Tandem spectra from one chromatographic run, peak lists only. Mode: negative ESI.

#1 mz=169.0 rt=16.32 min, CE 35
**LARGE, 20-100%** 155.2	141.0	125.1	113.0	111.0	55.1

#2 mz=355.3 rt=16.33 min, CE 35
**LARGE, 20-100%** 337.4	311.5	310.6	293.4	287.4	286.2	284.6	283.3	255.3	251.3	199.9
**SMALL, 0-20%** 325.8	312.6	307.3	294.6	282.5	267.1	236.3	221.1	219.7	176.0	129.3	127.0

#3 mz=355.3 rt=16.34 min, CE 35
**LARGE, 20-100%** 335.2	311.5	292.9	287.4	286.3	284.5	283.1	232.9	228.3	223.4
**SMALL, 0-20%** 338.4	337.4	336.4	319.2	312.5	309.8	295.2	294.4	293.6	279.4	275.5	269.0	255.3	243.2	235.1	205.2	191.9	157.3

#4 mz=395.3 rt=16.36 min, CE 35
**LARGE, 20-100%** 351.4	350.3	327.4
**SMALL, 0-20%** 377.3	375.6	352.5	349.3	348.5	334.9	333.5	328.1	325.8	323.5	307.3	299.3	294.3	259.8	258.9	257.7	248.4	244.2	234.4	217.7	195.2

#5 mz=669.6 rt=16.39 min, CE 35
**LARGE, 20-100%** 623.7
**SMALL, 0-20%** 624.7

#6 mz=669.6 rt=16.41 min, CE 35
**LARGE, 20-100%** 623.7
**SMALL, 0-20%** 624.9

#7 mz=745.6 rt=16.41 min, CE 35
**LARGE, 20-100%** 699.8
**SMALL, 0-20%** 700.9	677.0

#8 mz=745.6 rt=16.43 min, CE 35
**LARGE, 20-100%** 699.8
**SMALL, 0-20%** 700.9	698.6	677.9	676.9

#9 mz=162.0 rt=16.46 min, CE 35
**LARGE, 20-100%** 134.1	119.0	92.7	59.0

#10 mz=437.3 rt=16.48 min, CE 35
**LARGE, 20-100%** 393.6	369.5
**SMALL, 0-20%** 419.6	417.2	405.8	402.6	394.6	392.4	391.5	370.7	368.5	367.6	364.6	302.2	301.1	298.5	295.3	279.5	278.2	233.0

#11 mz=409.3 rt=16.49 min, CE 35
**LARGE, 20-100%** 365.6	342.5	341.4	340.3
**SMALL, 0-20%** 409.3	391.5	377.5	376.3	367.5	364.4	363.3	351.4	347.6	335.0	307.4	297.8	293.3	287.5	281.1	273.0	239.2	194.9	169.3	126.8

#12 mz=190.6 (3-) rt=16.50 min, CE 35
**LARGE, 20-100%** 173.1	146.9	146.0	135.1	123.1
**SMALL, 0-20%** 142.1	130.9	128.7	121.9	118.0	74.9

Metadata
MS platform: Thermo LTQ XL
Run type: pooled QC
Sample: chromatography: Reversed phase; Agilent Pursuit 5 C18 (150 x 2.1mm, 5um); material: Blood (plasma)
Project: Development of Novel Pancreatic Cancer Diagnostic Biomarkers via Lipidomic Profiling - Untargeted metabolomics in mice plasma
